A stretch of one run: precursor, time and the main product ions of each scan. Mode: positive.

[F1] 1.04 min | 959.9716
101.0030 5
107.9678 5
116.9808 6
600.6810 6
782.2032 6
788.5672 5
845.6598 8
855.2072 6
897.7333 6
911.8193 6
959.9656 100

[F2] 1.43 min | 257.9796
116.0035 8
119.0835 5
127.1417 5
133.9125 4
134.9552 14
136.9483 4
151.1134 5
162.9782 5
163.1409 5
165.1663 5
178.9461 100
179.0665 5
179.1783 5
179.9640 18
180.9462 7
180.9669 11
181.9704 5
189.9354 5
196.9547 13
196.9997 5
197.9725 5
205.9629 6
206.9180 5
214.9883 5
221.1276 6
232.8993 5
237.9562 5
256.2586 8

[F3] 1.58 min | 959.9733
101.0050 6
136.0490 6
263.1312 6
301.1770 5
324.9421 7
429.2407 4
464.2925 6
637.4296 5
666.6957 6
778.7395 5
804.5421 5
862.4747 5
878.8118 5
891.2573 5
895.8680 5
953.2973 6
957.9778 7
959.9614 100

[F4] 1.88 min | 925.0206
789.9886 7
922.0089 100
923.0136 31

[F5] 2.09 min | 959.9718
546.5751 5
634.7147 5
665.7915 6
743.3505 5
801.0683 6
801.3275 6
816.3950 5
817.1685 5
827.9852 5
841.1631 5
841.8848 8
843.6296 6
846.7078 6
888.8228 6
940.9859 6
958.0144 6
959.9666 100

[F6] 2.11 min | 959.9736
107.9678 5
211.0610 4
427.2019 5
474.4596 4
553.6938 4
648.7448 4
736.6857 5
764.6303 5
805.7504 6
814.6444 5
815.0534 4
820.8194 7
832.0562 4
834.1990 5
871.3229 6
940.9858 4
959.9658 100

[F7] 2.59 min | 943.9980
179.0157 7
447.5286 7
506.8261 7
635.3156 8
707.6508 7
711.2396 9
715.8967 7
722.9859 8
730.6909 7
732.9360 7
738.7559 7
751.7106 9
764.7291 7
767.8198 7
768.5480 9
799.2103 9
814.7805 10
820.7866 7
824.1182 11
851.8289 8
943.9954 100

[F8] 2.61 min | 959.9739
433.8751 7
463.8721 7
496.8571 5
709.7435 5
716.4346 8
749.2056 6
767.1526 7
816.1501 6
839.8760 6
843.7044 8
860.7801 5
865.8426 7
879.9799 6
917.5312 8
928.8998 7
940.9977 7
957.9921 5
959.9692 100

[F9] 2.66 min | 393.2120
114.1354 4
149.0227 11
150.0277 4
167.0302 7
193.1082 4
195.1241 4
236.8521 6
239.0041 3
257.1063 3
268.9743 4
289.0741 4
311.1713 4
311.8632 5
312.3243 3
313.0629 5
317.0618 4
317.1256 4
317.9590 4
323.2187 4
324.9205 3
327.0442 5
331.0623 4
335.1633 4
336.8707 4
339.0916 5
347.1800 6
377.1518 5
393.2099 100

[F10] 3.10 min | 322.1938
121.1022 13
131.0788 7
136.0767 20
137.0793 7
144.0754 6
145.0877 7
155.1078 7
160.1110 40
170.9577 7
173.0930 7
175.1308 7
185.1468 8
214.1663 6
221.1957 8
242.1933 7
246.9313 9
261.1882 6
262.0123 8
267.0978 8
270.0135 7
274.1005 7
275.1262 7
277.2132 12
285.2096 6
294.2850 7
307.1629 7
320.2246 11
322.1913 100

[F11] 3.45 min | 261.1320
133.0663 8
156.0311 6
159.1617 9
162.9706 10
163.0112 7
176.9433 6
180.9462 6
181.9703 8
184.0245 6
190.0094 7
190.9818 7
197.9757 7
204.1844 7
211.9438 8
215.1137 6
219.1019 19
221.1275 10
222.0073 6
229.1090 6
232.9569 6
234.1553 6
241.0763 7
242.1342 10
258.9413 8
259.0951 7
259.1356 6
259.1753 10
261.1311 100

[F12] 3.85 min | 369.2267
123.1167 8
153.1287 8
183.2291 8
189.0916 9
215.8764 9
268.2685 10
282.0287 9
289.0777 8
291.1645 10
292.9354 10
297.0193 11
297.7778 8
300.0729 8
308.9671 8
312.1095 11
312.6618 9
313.0666 8
314.0816 10
322.1035 12
343.1301 11
344.1720 10
349.1634 9
350.2650 9
351.2715 8
358.7562 8
367.1455 10
367.2802 8
369.2238 100

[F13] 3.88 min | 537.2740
109.0334 10
267.1371 8
270.9758 8
276.9447 8
307.2378 9
311.2534 44
311.2965 11
324.9027 10
325.0678 8
409.1371 11
425.1068 8
453.1376 12
453.9938 8
455.1523 8
463.2126 9
475.9088 10
476.1216 8
480.4611 9
481.0065 11
498.5180 9
503.6771 9
509.0063 9
514.2689 10
520.3583 8
529.0005 8
530.4985 10
534.2456 9
537.2687 100

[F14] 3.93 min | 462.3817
100.9971 2
150.0048 2
157.9514 2
166.0877 2
186.0091 2
211.1971 2
218.1451 2
236.1490 4
241.1013 2
253.0001 3
261.2656 2
281.9052 2
307.1264 2
311.0663 2
326.9186 2
345.1328 2
378.1398 2
386.1531 2
396.1471 3
409.4918 2
409.9309 2
414.1624 2
418.3821 2
430.3508 4
439.6698 2
447.3483 2
460.1953 2
462.3773 100

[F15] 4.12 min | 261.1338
118.9197 49
168.1175 74
170.9525 44
177.1197 41
178.9467 47
179.9624 42
195.7921 62
202.9918 52
205.0215 49
207.1357 42
219.1050 48
220.0516 58
222.9544 56
227.1073 84
228.1312 59
235.0974 59
236.9442 52
252.1681 64
259.1113 89
259.2879 100

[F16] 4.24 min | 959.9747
184.0770 10
220.9294 7
226.9514 7
343.1346 7
353.0792 8
476.8950 7
497.2570 8
502.1419 8
513.3036 7
638.7872 7
669.3194 8
700.5537 8
738.7782 7
754.2211 6
778.9342 8
792.4567 6
859.3043 7
868.7933 6
877.9274 7
899.1084 6
904.0599 7
904.1018 7
912.9501 8
916.0738 6
916.3509 7
916.4473 14
957.4645 7
959.9641 100

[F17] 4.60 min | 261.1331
107.9658 6
136.0375 6
147.1181 5
156.0536 7
162.9697 4
168.1485 6
176.0274 7
178.1329 6
178.9493 7
179.9606 7
180.9620 6
191.0013 5
192.9370 5
200.9227 4
217.1386 6
219.8982 5
223.1239 6
249.0804 5
252.0164 7
259.0803 7
259.1157 12
259.1512 8
259.2491 6
259.2840 7
261.1313 100

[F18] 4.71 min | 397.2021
204.8820 8
235.1098 8
252.2662 9
267.1629 8
298.9365 7
330.1617 7
357.1473 100
358.1499 16
359.1428 9
375.1576 5
394.2319 8
395.2339 8

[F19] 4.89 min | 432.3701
145.1046 4
226.9585 3
228.9890 2
275.1925 3
278.1154 2
315.6853 2
331.9761 3
345.1034 2
351.1303 15
354.9046 3
357.1479 4
369.1420 9
371.2046 2
372.0947 4
372.1487 3
378.1581 2
384.1145 2
387.1511 7
391.1794 2
392.1620 8
405.1599 7
406.1648 2
410.1659 6
410.6688 2
415.2633 3
428.1775 6
430.3512 2
432.3684 100

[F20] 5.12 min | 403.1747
156.0984 9
177.0905 24
225.0665 8
248.0168 8
265.0753 7
292.1178 9
293.2005 10
320.1315 8
353.0419 12
359.1471 9
364.6612 9
372.6860 7
383.1553 10
403.1725 100

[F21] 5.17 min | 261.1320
48.0390 6
115.0154 7
129.0542 8
132.0399 9
140.9205 7
176.0091 7
177.0880 7
178.9841 7
194.9438 7
200.1100 8
201.1276 7
205.0864 9
206.0660 8
207.1702 6
213.0494 9
215.0732 8
219.0904 8
220.9296 7
220.9946 7
221.0952 10
222.0166 10
223.1359 8
245.1417 7
245.1667 7
259.0763 10
259.1075 8
259.2811 20
261.1334 100

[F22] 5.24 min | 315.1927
129.0586 5
132.0970 4
151.0253 6
153.1336 6
159.0362 5
169.0581 5
171.2062 5
171.9297 6
185.0520 5
213.8867 6
214.9125 9
219.0902 4
221.2430 6
235.1353 5
236.9044 5
248.9924 5
251.2334 4
252.8164 5
257.1129 5
265.2145 5
270.0527 6
271.1626 7
273.1523 4
273.9192 5
279.2281 6
283.2332 5
294.1348 6
315.1912 100

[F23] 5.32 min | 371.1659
103.0031 12
111.9139 9
123.0814 8
176.9661 7
184.0733 8
214.9125 8
221.1365 7
253.1963 7
267.0783 7
293.1974 7
294.1963 7
294.8760 8
299.0671 7
299.1704 8
306.9171 6
307.0740 9
311.1888 8
323.1725 7
327.8764 8
328.2012 16
332.0665 6
346.2095 7
354.1908 7
361.9866 7
364.7067 6
368.2881 6
369.3633 7
371.1631 100

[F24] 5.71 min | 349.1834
133.0732 18
139.0883 23
140.9157 14
140.9842 22
160.9898 13
207.0325 22
231.9011 13
235.1310 16
243.0116 16
247.0147 16
249.1212 19
261.0949 18
265.1399 13
279.9203 19
282.8983 13
289.0946 18
291.1903 27
292.1379 13
310.1489 32
311.1503 13
315.1265 19
323.9282 12
329.9301 15
347.0969 13
349.1829 100

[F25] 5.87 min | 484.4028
95.0935 9
133.9793 6
135.1267 10
173.0798 6
197.0835 7
197.1562 8
262.9182 6
278.0487 6
293.1797 8
317.1895 6
334.1768 6
357.1558 6
365.1405 24
371.1561 7
383.1562 30
385.1366 7
402.9890 7
406.1679 10
424.1842 13
442.2000 6
443.1484 8
461.1655 11
465.1807 8
468.3454 8
481.2604 13
481.2990 6
482.2841 7
484.3999 100

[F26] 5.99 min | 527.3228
177.1091 7
184.0838 8
199.2043 9
210.1282 8
247.9603 8
260.1214 7
275.2054 7
303.2253 7
349.0704 8
356.9115 9
365.1507 14
367.2805 7
401.1574 7
405.1415 7
417.6510 8
443.1626 12
445.0400 7
462.7074 9
465.2109 7
465.4256 10
471.3049 9
489.1113 8
490.1350 7
510.3365 10
517.6777 8
524.3914 12
525.3381 8
527.3168 100

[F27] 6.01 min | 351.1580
151.0425 4
161.0632 6
177.1118 4
201.1755 4
205.1156 4
218.1751 5
239.0936 5
249.0459 4
266.1392 6
270.9137 4
274.2225 5
275.1494 4
277.0409 5
285.1088 6
289.0948 4
290.0329 4
291.1966 4
291.2238 4
309.1772 5
313.2147 7
325.1721 5
326.3215 5
330.0568 5
348.2864 4
349.1858 25
349.2379 5
349.2676 6
351.1563 100

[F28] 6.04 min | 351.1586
131.0834 7
207.0327 6
227.9029 6
242.0540 6
253.0887 7
266.1457 6
270.9268 8
272.9124 9
276.1010 5
296.1967 6
300.1799 7
349.1859 13
351.1567 100

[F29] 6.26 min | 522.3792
104.1059 5
142.9382 5
184.0734 13
218.9548 5
246.1491 5
263.1217 5
321.0614 5
333.1844 5
366.2742 5
384.1102 5
393.2050 5
395.4814 5
415.8958 5
419.3082 8
420.3112 9
434.2115 5
435.3069 24
436.3133 10
442.4792 6
455.8660 5
480.4914 5
480.7710 5
485.2982 5
498.4960 5
507.3824 6
516.1483 5
519.9807 6
522.3743 100

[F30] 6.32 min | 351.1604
150.0658 6
184.0788 7
243.1421 8
251.0980 6
251.1958 5
264.9004 7
265.2179 5
266.8345 6
281.0304 6
282.9186 7
292.1518 5
295.2936 6
303.1303 7
310.9365 5
313.1760 5
313.2147 11
319.2454 6
331.6895 7
335.1783 6
348.1342 8
349.1810 62
349.2938 11
351.1565 100

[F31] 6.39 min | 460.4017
169.0063 3
195.9647 5
199.0133 4
219.2081 4
228.9616 4
235.2164 4
240.9806 3
256.9629 3
267.2148 3
315.1764 5
322.1249 3
330.1651 3
337.1559 4
358.1909 4
375.2495 3
379.1646 5
382.9252 4
383.2213 3
397.2207 4
416.4073 4
420.1840 3
426.6840 4
433.2071 4
437.1775 4
456.2069 7
458.2870 5
458.3856 4
460.3985 100

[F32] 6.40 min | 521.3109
104.1048 9
126.0288 9
141.0160 10
184.0705 9
219.0666 9
232.0224 10
243.1202 9
265.2487 11
268.0939 9
295.9706 10
312.0708 10
339.2805 16
340.2913 10
393.1776 9
395.1687 9
418.2206 9
425.1765 9
430.8917 10
463.3018 11
476.2302 9
481.1899 9
483.5853 9
485.2893 9
499.3449 10
503.7977 9
519.2656 10
519.3181 11
521.3076 100

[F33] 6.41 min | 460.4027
111.0386 4
114.0886 3
156.0758 3
162.1230 4
205.1324 4
244.1234 4
259.1431 4
285.2865 3
295.3475 5
300.1450 3
313.2760 4
315.1898 4
339.1685 3
341.1176 4
378.1999 4
379.1542 4
397.1718 5
414.2694 4
415.1773 7
417.4676 4
433.1857 4
438.2040 5
438.2431 4
439.3395 4
441.3274 5
451.1906 3
457.7031 3
460.3981 100

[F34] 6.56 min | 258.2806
84.0823 6
91.0540 7
109.1000 7
119.0827 6
121.0410 7
125.0967 6
125.9842 9
137.0943 8
140.1160 6
146.0675 6
152.0544 6
153.1337 6
155.8847 6
169.0789 9
178.9415 7
178.9921 7
179.0959 11
184.9736 8
189.1629 13
190.1674 6
199.0444 8
207.1741 9
222.1529 8
224.7830 6
238.9214 6
239.1491 6
240.0517 8
258.2792 100

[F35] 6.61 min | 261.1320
133.0641 9
133.8274 7
162.9758 6
176.0038 9
184.0302 6
190.0864 6
195.9454 8
197.1591 6
215.9935 7
227.0954 7
235.1037 7
258.2887 6
259.0819 14
259.1306 6
259.2804 24
261.1302 100

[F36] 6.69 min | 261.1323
109.0999 5
111.1152 4
121.9688 7
137.1283 6
154.0511 7
167.9446 4
184.9112 4
193.8059 5
200.0619 5
201.0117 6
208.1738 5
228.2363 7
239.1581 4
239.8450 4
243.2013 4
249.0771 5
257.1000 5
258.2747 14
259.0277 4
259.1180 5
259.2813 15
261.1306 100

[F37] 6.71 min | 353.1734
130.9626 5
140.0688 6
177.1647 9
201.0710 7
201.1585 6
209.1370 5
211.9034 8
216.9187 6
220.9353 6
224.9559 5
233.1485 5
252.9113 5
259.1594 5
271.3102 5
277.0508 5
286.8993 6
288.9221 5
310.8521 5
311.2079 6
312.1693 6
313.2125 10
327.1776 6
330.6753 7
331.2980 5
350.1945 6
350.8986 5
351.2528 6
353.1727 100

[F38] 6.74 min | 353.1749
118.0878 8
161.1035 9
182.1074 8
195.1409 6
216.9274 7
219.1786 6
225.9151 8
235.0882 6
240.8230 7
241.2000 8
273.9389 6
278.8923 7
288.9228 11
295.1767 7
301.1909 6
313.2110 9
314.2233 9
315.1512 6
315.2360 6
319.9639 7
327.1595 7
331.2979 6
335.1347 8
336.2064 7
349.1797 11
350.1819 9
351.2191 6
353.1732 100

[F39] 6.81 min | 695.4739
121.0957 4
184.0667 4
212.1005 5
308.2960 4
347.2324 6
358.9034 4
391.3052 4
421.2999 4
439.3485 5
459.3659 4
483.2876 8
505.1704 4
527.3796 5
539.3527 6
543.4117 4
574.9644 4
579.1572 4
587.3909 4
590.8157 4
606.4120 5
628.1732 4
635.4525 6
647.0130 4
659.4550 5
663.8474 4
677.7906 4
693.4725 7
695.4658 100

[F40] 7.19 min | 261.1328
109.0999 3
121.8370 5
130.0803 4
139.0742 4
163.1383 3
175.0702 4
178.9812 4
179.9570 4
187.0064 3
193.0779 4
199.9240 4
223.0643 4
223.1268 4
259.0229 4
259.0793 8
259.1122 11
259.1465 3
259.2836 9
261.1299 100

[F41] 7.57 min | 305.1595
124.0105 7
135.1037 5
149.0241 6
149.1286 7
205.1242 6
220.9265 5
224.8784 6
232.1105 6
261.2301 5
262.1832 5
263.1605 5
270.8875 7
289.0880 6
303.1109 7
303.1376 6
303.1943 7
303.2220 18
305.1568 100

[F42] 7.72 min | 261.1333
79.9730 8
119.0498 7
127.0766 6
132.9080 7
160.1400 7
162.9427 7
163.1053 6
189.0834 9
193.0807 6
197.0221 7
228.1312 7
235.9374 8
236.1606 8
242.1933 6
243.2096 6
248.1201 6
258.2798 7
259.0798 6
259.1125 9
259.1688 7
259.2792 10
261.1303 100

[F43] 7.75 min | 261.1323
117.0476 6
127.8855 6
136.0722 7
181.1229 7
195.1352 6
215.1137 6
220.0131 8
220.9381 5
220.9617 6
221.1541 6
259.0758 13
259.1149 8
259.2040 7
259.2809 23
261.1309 100

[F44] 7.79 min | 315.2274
189.0121 7
193.1526 5
237.1893 8
250.8959 5
269.0593 8
269.1540 7
269.8760 8
276.9513 7
300.1486 6
312.3098 5
313.2095 12
313.2727 6
313.3588 5
315.2256 100

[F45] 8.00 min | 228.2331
52.9406 4
68.0191 6
98.0960 4
116.1085 6
117.9321 4
117.9472 4
123.1144 5
124.9920 5
141.9583 5
142.9667 4
143.9591 5
145.9307 12
145.9567 5
148.1191 5
164.0063 5
166.1132 5
167.9317 6
174.1141 5
186.9545 6
187.0772 6
195.1075 5
200.9750 4
205.0499 4
209.0563 5
210.2259 5
211.2258 5
212.1467 6
228.2321 100

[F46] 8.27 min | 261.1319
129.8398 6
135.1148 14
184.8923 7
190.9984 7
205.0214 7
237.0606 5
252.1428 8
258.2768 7
258.9319 6
259.0807 9
259.2458 8
259.2880 7
261.1309 100

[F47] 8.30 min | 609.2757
155.0258 2
227.0381 3
248.1387 3
354.6737 3
424.2082 2
429.2115 2
452.0745 3
472.2208 3
476.2189 4
477.2272 3
485.2282 6
493.3365 3
500.2194 3
525.7961 3
530.1818 3
532.2434 4
550.2561 5
552.1960 3
559.2400 4
560.2414 3
577.2526 2
578.3136 2
579.2473 3
583.8548 3
591.2543 11
594.4388 3
605.3791 3
609.2682 100

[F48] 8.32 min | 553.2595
132.9928 10
197.1113 7
226.9518 9
260.1404 8
288.9267 8
297.1596 8
310.8938 9
320.9291 7
395.2039 8
405.8304 10
411.2247 7
418.8720 8
419.1821 8
433.1417 7
445.0773 7
460.8465 7
463.2208 8
496.7018 9
498.2422 9
505.2054 8
509.9987 9
511.1545 7
521.2561 9
527.9799 10
535.4511 7
536.2896 7
551.3451 37
553.2559 100

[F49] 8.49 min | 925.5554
184.0751 4
226.9486 10
228.9194 4
233.9940 5
254.9346 4
265.9637 4
294.9511 5
321.9249 5
363.1498 4
415.3074 5
479.1750 4
480.1906 4
514.8829 4
536.8248 5
597.7240 5
623.5125 4
644.4534 4
657.3483 4
790.0012 9
790.0660 5
839.0867 4
867.3974 4
922.0092 100
922.1329 5
922.5646 6
923.0121 39
924.0087 13
925.5555 6

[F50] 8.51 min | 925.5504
189.9410 4
201.1303 5
214.0410 4
217.1503 4
223.1060 5
226.9530 4
242.9372 5
264.9780 4
278.0488 4
280.7201 4
307.0949 4
337.9348 5
339.0809 4
362.9186 4
428.1283 4
454.9444 4
465.1638 4
565.9564 6
629.2908 4
657.3389 4
742.4504 4
789.9883 10
817.3455 4
922.0118 100
922.2707 5
923.0125 21
924.0168 8
925.5562 5

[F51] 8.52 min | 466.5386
125.9999 7
165.0940 8
169.0841 6
174.1026 9
204.8848 6
236.9198 7
309.1142 8
313.1302 8
327.9630 6
328.9371 6
344.7709 8
359.1787 6
367.2768 7
398.8982 8
399.2187 10
402.8815 8
405.8150 6
424.1515 6
427.2806 6
429.2287 8
430.7681 6
433.7597 6
445.7921 8
450.3504 7
463.2729 24
463.7792 12
464.2997 10
466.5329 100

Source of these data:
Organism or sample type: Cyanobacteria
Acquired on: maXis
Preparation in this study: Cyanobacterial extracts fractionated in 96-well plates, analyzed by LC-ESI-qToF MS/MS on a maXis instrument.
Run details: method: LC-ESI-qToF MS/MS, maXis
Project: Cyanobacteria
Accession: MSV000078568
